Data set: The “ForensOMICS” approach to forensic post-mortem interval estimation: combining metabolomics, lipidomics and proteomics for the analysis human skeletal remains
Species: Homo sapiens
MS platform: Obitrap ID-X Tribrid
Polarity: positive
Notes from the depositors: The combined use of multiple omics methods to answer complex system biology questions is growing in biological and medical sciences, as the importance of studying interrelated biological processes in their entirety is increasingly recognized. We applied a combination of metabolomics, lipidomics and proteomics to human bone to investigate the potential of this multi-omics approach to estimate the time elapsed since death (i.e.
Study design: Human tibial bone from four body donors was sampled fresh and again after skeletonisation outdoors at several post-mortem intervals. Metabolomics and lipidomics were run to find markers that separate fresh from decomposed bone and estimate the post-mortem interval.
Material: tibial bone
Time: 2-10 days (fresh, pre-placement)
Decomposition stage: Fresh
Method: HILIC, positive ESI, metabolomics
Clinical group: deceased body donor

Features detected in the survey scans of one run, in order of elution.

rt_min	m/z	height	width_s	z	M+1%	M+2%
1.89	190.1254	2.0e5	5	-	-	-
1.89	894.5449	1.8e5	6	-	-	-
1.89	650.9656	1.8e5	2	-	-	-
1.89	202.0770	1.6e5	18	-	-	-
1.89	609.8795	1.5e5	3	-	-	-
1.89	657.4019	3.4e5	6	-	-	-
1.89	749.5373	2.8e5	3	-	-	-
1.89	497.8772	2.4e5	7	-	-	-
1.89	890.8132	1.9e5	3	-	-	-
1.89	115.1983	1.6e5	7	-	-	-
1.89	115.3076	9.7e4	4	-	-	-
1.90	587.4222	2.1e5	6	-	-	-
1.90	470.8641	1.9e5	7	-	-	-
1.90	309.2049	1.3e5	5	-	-	-
1.91	563.4293	3.2e5	3	-	-	-
1.91	631.3905	2.3e5	2	-	-	-
1.91	892.6543	2.1e5	4	-	-	-
1.91	124.9823	1.6e5	3	-	-	-
1.91	120.0880	1.5e5	5	-	-	-
1.91	120.0903	1.5e5	3	-	-	-
1.91	112.0817	1.0e5	3	-	-	-
1.91	120.1994	9.3e4	2	-	-	-
1.92	595.8710	2.8e5	7	-	-	-
1.92	609.4345	2.3e5	4	-	-	-
1.92	207.1584	2.3e5	5	-	-	-
1.92	124.9796	1.6e5	4	-	-	-
1.92	125.0936	1.5e5	4	-	-	-
1.92	810.5545	1.4e5	3	-	-	-
1.92	125.0911	1.4e5	3	-	-	-
1.93	316.1931	3.6e5	4	-	-	-
1.93	520.3315	1.6e5	5	-	-	-
1.95	535.8353	3.0e5	2	-	-	-
1.95	448.3363	2.6e5	5	-	-	-
1.95	311.2205	2.6e5	4	-	-	-
1.95	146.9797	2.4e5	8	-	-	-
1.95	376.3056	2.0e5	4	-	-	-
1.95	103.9551	1.5e5	5	-	-	-
1.95	153.9908	1.4e5	3	-	-	-
1.96	673.9950	3.7e5	3	-	-	-
1.96	661.4094	3.2e5	5	-	-	-
1.96	309.2261	2.7e5	4	-	-	-
1.96	153.8622	2.6e5	3	-	-	-
1.98	578.7454	3.7e5	4	-	-	-
1.98	164.8723	3.4e5	2	-	-	-
1.98	597.7484	2.8e5	5	3	171	-
1.98	164.8687	2.8e5	3	-	-	-
1.98	564.3574	2.7e5	3	-	-	-
1.98	159.3687	2.5e5	2	-	-	-
1.98	159.3655	2.4e5	2	-	-	-
1.98	164.9975	2.0e5	3	-	-	-
1.98	164.9941	1.9e5	3	-	-	-
1.98	134.7658	1.4e5	4	-	-	-
1.99	569.0671	3.5e5	6	-	-	-
1.99	651.1189	3.4e5	5	-	-	-
1.99	209.1528	1.4e5	3	-	-	-
2.00	388.2538	1.9e5	9	-	-	-
2.00	170.3757	1.4e5	3	-	-	-
2.00	170.4973	1.2e5	3	-	-	-
2.01	309.2050	1.5e5	3	-	-	-
2.01	612.7587	2.6e5	4	-	-	-
2.01	683.9697	1.8e5	4	-	-	-
2.01	340.2837	1.6e5	3	-	-	-
2.01	175.8750	1.1e5	2	-	-	-
2.02	658.9649	3.6e5	3	-	-	-
2.03	920.5542	3.7e5	4	1	45	-
2.03	496.3830	1.3e5	3	-	-	-
2.03	181.5038	1.1e5	3	-	-	-
2.03	181.5079	8.6e4	3	-	-	-
2.03	166.8680	7.9e4	3	-	-	-
2.04	696.4989	2.2e5	2	-	-	-
2.04	746.5285	2.2e5	4	-	-	-
2.04	235.1168	2.0e5	2	-	-	-
2.04	500.3772	2.0e5	4	-	-	-
2.04	181.3784	1.7e5	4	-	-	-
2.04	442.3362	1.5e5	5	-	-	-
2.04	181.3824	1.4e5	3	-	-	-
2.04	186.8859	1.3e5	3	-	-	-
2.06	187.0114	9.9e4	3	-	-	-
2.07	385.2017	2.8e5	2	-	-	-
2.07	761.0310	1.8e5	5	-	-	-
2.07	725.0097	1.7e5	4	-	-	-
2.07	540.4089	1.4e5	3	-	-	-
2.08	244.1899	3.5e5	3	-	-	-
2.08	513.3650	3.3e5	3	-	-	-
2.08	761.5440	3.2e5	5	2	105	-
2.08	702.9924	3.0e5	5	-	-	-
2.08	675.4165	2.7e5	4	-	-	-
2.09	783.5580	3.6e5	3	2	104	-
2.09	812.5719	3.3e5	3	-	-	-
2.09	640.3879	3.2e5	5	-	-	-
2.09	134.0595	3.1e5	3	-	-	-
2.09	948.7160	2.8e5	7	-	-	-
2.09	790.0575	2.5e5	3	-	-	-
2.09	354.2632	2.1e5	4	-	-	-
2.10	504.0229	3.1e5	3	-	-	-
2.10	173.4577	2.5e5	7	-	-	-
2.11	558.0625	3.7e5	5	-	-	-
2.11	768.5392	2.6e5	4	2	146	-
2.11	932.8555	2.4e5	5	-	-	-
2.13	356.2787	2.3e5	4	-	-	-
2.13	556.4033	1.8e5	3	-	-	-
2.14	600.4295	3.3e5	4	-	-	-
2.14	850.0980	2.5e5	5	-	-	-
2.14	360.2524	2.4e5	3	-	-	-
2.14	400.3051	1.3e5	3	-	-	-
2.15	548.0483	3.4e5	3	-	-	-
2.15	319.2257	2.5e5	7	-	-	-
2.16	577.3995	3.7e5	2	-	-	-
2.16	417.2635	3.4e5	3	-	-	-
2.16	562.7237	3.1e5	5	-	-	-
2.16	785.5392	2.9e5	3	-	-	-
2.16	193.1426	2.6e5	4	-	-	-
2.16	312.2520	2.4e5	3	-	-	-
2.16	111.0912	1.9e5	3	-	-	-
2.16	544.3793	1.7e5	6	-	-	-
2.17	644.4557	2.3e5	4	-	-	-
2.17	439.7782	2.2e5	3	-	-	-
2.17	860.5180	1.9e5	3	-	-	-
2.17	352.2472	1.1e5	6	-	-	-
2.17	215.1246	3.7e5	3	-	-	-
2.17	529.7046	3.6e5	5	3	92	-
2.17	393.2242	3.3e5	3	-	-	-
2.17	195.1373	3.1e5	3	-	-	-
2.17	268.1745	2.8e5	2	-	-	-
2.17	277.2151	2.5e5	3	-	-	-
2.17	198.1481	2.4e5	2	-	-	-
2.17	351.2140	2.4e5	2	-	-	-
2.17	300.2002	2.2e5	2	-	-	-
2.17	172.1325	2.2e5	3	-	-	-
2.17	616.0937	2.1e5	3	-	-	-
2.17	528.4049	2.1e5	2	-	-	-
2.17	666.9697	2.0e5	2	-	-	-
2.17	515.3631	1.8e5	4	-	-	-
2.17	656.5293	1.7e5	3	-	-	-
2.17	155.1060	1.6e5	2	-	-	-
2.18	667.4117	3.4e5	4	2	76	-
2.18	209.1375	3.2e5	4	-	-	-
2.18	592.0754	2.4e5	2	-	-	-
2.18	544.7139	2.2e5	4	-	-	-
2.18	602.4221	1.5e5	4	-	-	-
2.18	100.2374	1.1e5	4	-	-	-
2.18	100.1799	9.9e4	4	-	-	-
2.18	100.1817	9.4e4	4	-	-	-
2.19	483.8040	1.9e5	4	2	89	-
2.20	229.1173	1.6e5	4	-	-	-
2.20	807.5535	1.4e5	4	2	150	-
2.20	368.4246	1.1e5	3	-	-	-
2.20	253.1636	5.3e4	3	-	-	-
2.20	267.1562	5.2e4	3	-	-	-
2.21	925.6413	2.7e5	5	-	-	-
2.21	340.3565	2.0e5	2	-	-	-
2.21	428.2475	1.1e5	2	-	-	-
2.21	384.2224	1.0e5	4	-	-	-
2.21	197.0914	8.5e4	4	-	-	-
2.21	165.1115	7.4e4	2	-	-	-
2.25	257.0986	1.8e5	3	-	-	-
2.25	559.3896	1.7e5	4	-	-	-
2.25	186.1118	1.4e5	4	-	-	-
2.25	606.7515	1.1e5	4	-	-	-
2.25	348.2523	9.7e4	2	-	-	-
2.25	389.2567	9.6e4	4	-	-	-
2.25	217.1062	8.5e4	4	-	-	-
2.25	689.9261	8.5e4	6	-	-	-
2.25	559.7229	8.2e4	3	-	-	-
2.25	401.2613	8.1e4	5	-	-	-
2.25	394.3516	6.6e4	6	-	-	-
2.25	251.1844	6.4e4	5	-	-	-
2.26	342.3721	3.7e5	3	-	-	-
2.26	667.1319	3.7e5	7	-	-	-
2.26	792.5607	3.6e5	3	-	-	-
2.26	660.4823	3.5e5	2	-	-	-
2.26	223.1531	3.5e5	4	-	-	-
2.26	594.4433	3.4e5	2	-	-	-
2.26	860.6636	3.4e5	2	1	47	-
2.26	878.8084	3.3e5	2	1	33	-
2.26	756.5312	3.0e5	3	-	-	-
2.26	564.3565	2.9e5	3	-	-	-
2.26	992.7428	2.9e5	3	1	77	-
2.26	579.9261	2.9e5	5	2	45	-
2.26	816.6376	2.8e5	2	-	-	-
2.26	478.9736	2.7e5	3	3	43	-
2.26	344.2270	2.6e5	3	-	-	-
2.26	710.9964	2.6e5	2	-	-	-
2.26	948.7163	2.5e5	3	1	86	-
2.26	668.4792	2.4e5	3	-	-	-
2.26	728.5856	2.3e5	2	-	-	-
2.26	800.5576	2.3e5	2	-	-	-
2.26	286.3094	2.3e5	2	-	-	-
2.26	395.3041	2.3e5	2	-	-	-
2.26	643.4035	2.2e5	4	-	-	-
2.26	665.9196	2.2e5	3	-	-	-
2.26	402.2688	2.1e5	2	-	-	-
2.26	687.4299	1.9e5	3	-	-	-
2.26	564.0693	1.9e5	3	-	-	-
2.26	690.9946	1.9e5	4	-	-	-
2.26	709.4420	1.9e5	2	-	-	-
2.26	640.5338	1.8e5	3	-	-	-
2.26	788.6071	1.8e5	3	-	-	-
2.26	652.4083	1.8e5	3	-	-	-
2.26	526.4298	1.8e5	3	-	-	-
2.26	876.6582	1.7e5	4	-	-	-
2.26	573.7298	1.7e5	3	3	75	-
2.26	483.3752	1.7e5	4	-	-	-
2.26	599.3770	1.7e5	3	-	-	-
2.26	608.3836	1.6e5	2	-	-	-
2.26	482.4037	1.6e5	2	-	-	-
2.26	829.5643	1.6e5	3	2	54	-
2.26	721.5042	1.6e5	2	1	51	-
2.26	964.7103	1.6e5	3	-	-	-
2.26	588.4059	1.5e5	3	3	66	-
2.26	570.4551	1.5e5	3	-	-	-
2.26	793.0619	1.5e5	4	-	-	-
2.26	577.3645	1.4e5	3	-	-	-
2.26	850.7814	1.4e5	3	1	44	-
2.26	684.5602	1.4e5	3	-	-	-
2.26	832.6330	1.4e5	3	1	81	-
2.26	992.5949	1.4e5	3	-	-	-
2.26	491.8745	1.4e5	9	-	-	-
2.26	621.8924	1.3e5	3	-	-	-
2.26	932.8583	1.3e5	3	-	-	-
2.26	851.5769	1.3e5	3	2	78	-
2.26	630.4407	1.3e5	3	-	-	-
2.26	358.2427	1.3e5	2	-	-	-
2.26	711.4382	1.3e5	3	2	109	-
2.26	920.6842	1.3e5	3	-	-	-
2.26	424.3624	1.2e5	3	-	-	-
2.26	349.1821	1.2e5	4	-	-	-
2.26	603.0809	1.2e5	11	-	-	-
2.26	476.2870	1.2e5	5	-	-	-
2.26	552.4814	1.1e5	3	-	-	-
2.26	105.0717	1.0e5	2	-	-	-
2.26	393.2097	1.0e5	7	-	-	-
2.26	700.5545	9.9e4	3	-	-	-
2.26	270.3144	9.7e4	5	-	-	-
2.26	371.2270	9.7e4	3	-	-	-
2.26	928.8285	9.6e4	5	-	-	-
2.26	105.0736	9.5e4	2	-	-	-
2.26	733.9523	9.1e4	2	-	-	-
2.26	195.1120	8.9e4	3	-	-	-
2.26	270.1437	8.3e4	3	-	-	-
2.26	105.1273	8.2e4	2	-	-	-
2.26	652.9548	8.2e4	3	-	-	-
2.26	245.1351	8.1e4	3	-	-	-
2.26	735.0212	7.8e4	2	-	-	-
2.26	496.4191	6.7e4	4	-	-	-
2.26	556.4388	6.5e4	4	-	-	-
2.26	267.1712	5.9e4	5	-	-	-
2.26	103.9551	5.4e4	7	-	-	-
2.27	754.5212	1.7e5	4	-	-	-
2.27	955.6522	1.4e5	8	-	-	-
2.27	201.1090	1.2e5	4	-	-	-
2.27	674.4669	1.1e5	3	2	117	-
2.27	663.4515	1.0e5	5	-	-	-
2.27	645.7799	9.1e4	5	-	-	-
2.27	267.1793	7.9e4	7	-	-	-
2.27	480.4243	4.3e4	4	-	-	-
2.28	134.0628	3.4e5	3	-	-	-
2.28	187.1257	4.6e4	30	-	-	-
2.28	144.0649	7.7e4	4	-	-	-
2.29	549.3413	2.3e5	6	2	57	-
2.29	776.5341	1.8e5	5	-	-	-
2.29	508.6581	1.3e5	2	-	-	-
2.29	493.9837	1.1e5	3	-	-	-
2.29	323.1614	8.3e4	7	-	-	-
2.29	628.7718	6.7e4	5	-	-	-
2.29	757.0329	6.5e4	3	-	-	-
2.29	227.1382	5.4e4	5	-	-	-
2.29	149.0704	5.2e4	6	-	-	-
2.29	133.0854	4.5e4	5	-	-	-
2.32	228.2678	2.4e5	4	1	17	-
2.33	258.2782	3.3e5	4	-	-	-
2.33	411.3210	3.2e5	4	1	23	-
2.33	777.0361	1.2e5	5	-	-	-
2.33	215.1019	9.5e4	6	-	-	-
2.33	490.3201	8.6e4	5	-	-	-
2.33	166.1220	8.0e4	3	-	-	-
2.33	719.4968	7.7e4	7	-	-	-
2.33	617.7561	7.4e4	4	3	109	-
2.33	577.8666	7.3e4	6	-	-	-
2.33	696.8169	7.2e4	5	-	-	-
2.34	696.4820	2.4e5	6	-	-	-
2.34	571.3544	2.0e5	6	2	86	-
2.34	400.3778	1.7e5	3	-	-	-
2.34	740.5059	1.3e5	3	2	81	-
2.34	798.5475	1.3e5	3	2	101	-
2.34	762.5189	1.2e5	3	2	77	-
2.34	820.5606	1.2e5	2	2	76	-
2.34	603.4154	1.1e5	3	-	-	-
2.34	433.3038	1.0e5	6	-	-	-
2.34	219.1736	9.2e4	6	-	-	-
2.34	285.1298	9.1e4	3	-	-	-
2.34	797.4949	8.9e4	11	-	-	-
2.34	895.6040	8.8e4	4	2	91	-
2.34	718.4924	8.6e4	5	-	-	-
2.34	614.4820	7.8e4	2	-	-	-
2.34	658.1230	7.4e4	3	-	-	-
2.34	572.9317	6.5e4	21	-	-	-
2.34	921.6881	5.3e4	10	-	-	-
2.34	644.4070	5.1e4	8	-	-	-
2.34	533.8405	4.8e4	3	-	-	-
2.34	603.7490	4.8e4	3	-	-	-
2.34	274.2731	4.6e4	6	-	-	-
2.34	229.1902	4.4e4	5	-	-	-
2.34	555.8536	4.3e4	4	-	-	-
2.35	553.0515	5.5e4	3	3	134	-
2.35	286.2731	5.1e4	3	-	-	-
2.36	244.2051	6.2e4	2	-	-	-
2.37	258.1116	2.2e5	5	-	-	-
2.37	657.7881	1.7e5	6	-	-	-
2.37	431.2870	1.4e5	5	-	-	-
2.37	568.0611	8.9e4	3	-	-	-
2.37	467.2998	6.3e4	14	-	-	-
2.38	582.4024	1.2e5	5	3	87	-
2.38	346.2763	6.0e4	63	-	-	-
2.39	687.4298	2.4e5	5	2	54	-
2.39	665.4170	2.3e5	6	-	-	-
2.39	555.3516	2.0e5	2	-	-	-
2.39	709.4432	1.8e5	9	2	85	-
2.39	705.0103	1.7e5	6	-	-	-
2.39	522.9994	1.7e5	8	-	-	-
2.39	771.0487	1.6e5	2	-	-	-
2.39	682.9970	1.5e5	6	-	-	-
2.39	800.5575	1.5e5	3	-	-	-
2.39	567.0255	1.5e5	3	-	-	-
2.39	597.0775	1.5e5	3	3	85	-
2.39	511.3258	1.4e5	3	-	-	-
2.39	596.5076	1.3e5	5	-	-	-
2.39	508.4554	1.2e5	5	-	-	-
2.39	696.4356	1.2e5	5	-	-	-
2.39	616.9575	1.1e5	6	-	-	-
2.39	797.9976	1.0e5	5	-	-	-
2.39	524.4502	9.9e4	10	-	-	-
2.39	784.5311	9.4e4	4	-	-	-
2.39	611.7526	9.3e4	3	-	-	-
2.39	740.4621	8.6e4	7	-	-	-
2.39	430.2977	8.5e4	3	-	-	-
2.39	572.3574	8.3e4	3	-	-	-
2.39	877.6625	8.2e4	15	-	-	-
2.39	685.5632	8.1e4	8	-	-	-
2.39	864.5862	7.4e4	4	-	-	-
2.39	534.3463	7.4e4	4	-	-	-
2.39	596.3756	6.7e4	10	3	108	-
2.39	540.4455	6.6e4	10	-	-	-
2.39	806.5444	6.5e4	5	-	-	-
2.39	833.6357	6.4e4	6	-	-	-
2.39	523.6680	6.3e4	11	-	-	-
2.39	632.4311	6.2e4	4	3	124	-
2.39	464.4297	6.2e4	14	-	-	-
2.39	480.4248	5.7e4	7	-	-	-
2.39	965.7142	5.6e4	9	-	-	-
2.39	213.1227	5.1e4	4	-	-	-
2.39	125.0705	5.1e4	4	-	-	-
2.39	178.1219	4.1e4	3	-	-	-
2.40	173.4626	2.4e5	3	-	-	-
2.40	593.3673	2.2e5	3	2	60	-
2.40	701.4798	2.2e5	4	-	-	-
2.40	572.4304	2.1e5	6	-	-	-
2.40	372.3468	1.8e5	4	-	-	-
2.40	731.4567	1.6e5	5	-	-	-
2.40	602.4408	1.4e5	6	-	-	-
2.40	508.3242	1.4e5	14	-	-	-
2.40	725.8336	1.3e5	6	-	-	-
2.40	327.2003	1.1e5	14	-	-	-
2.40	385.3056	1.0e5	4	-	-	-
2.40	773.6153	1.0e5	5	-	-	-
2.40	660.9841	1.0e5	13	-	-	-
2.40	273.1435	8.0e4	2	-	-	-
2.40	452.3936	7.2e4	14	-	-	-
2.40	594.9449	6.2e4	16	-	-	-
2.40	578.3713	6.1e4	5	-	-	-
2.40	647.1064	5.8e4	6	3	109	-
2.40	407.2891	5.0e4	3	-	-	-
2.40	102.1273	4.8e4	5	-	-	-
2.40	789.6100	4.8e4	19	-	-	-
2.40	111.0912	4.6e4	14	-	-	-
2.40	785.4829	4.4e4	6	-	-	-
2.41	423.2744	5.9e4	7	-	-	-
2.42	565.3589	6.6e4	17	-	-	-
2.42	626.4286	4.6e4	5	-	-	-
2.42	409.3197	4.3e4	7	-	-	-
2.43	756.5317	1.7e5	8	-	-	-
2.43	405.2717	1.7e5	4	1	35	-
2.43	727.0230	1.2e5	6	-	-	-
2.43	537.6750	1.1e5	7	-	-	-
2.43	428.2822	1.1e5	4	-	-	-
2.43	558.8864	1.0e5	4	2	63	-
2.43	722.5072	7.3e4	7	-	-	-
2.43	668.9811	7.0e4	7	-	-	-
2.43	709.5133	5.9e4	5	-	-	-
2.43	837.0871	5.9e4	10	-	-	-
2.43	553.0184	4.3e4	5	-	-	-
2.43	612.0871	4.3e4	3	-	-	-
2.43	753.8465	3.0e5	5	3	142	-
2.43	173.4593	2.8e5	3	-	-	-
2.43	744.5027	1.9e5	6	3	73	-
2.43	570.1441	1.9e5	4	2	40	-
2.43	569.8933	1.9e5	3	2	76	-
2.43	768.5225	1.8e5	4	3	140	-
2.43	580.8995	1.7e5	3	2	70	-
2.43	615.3800	1.3e5	4	2	89	-
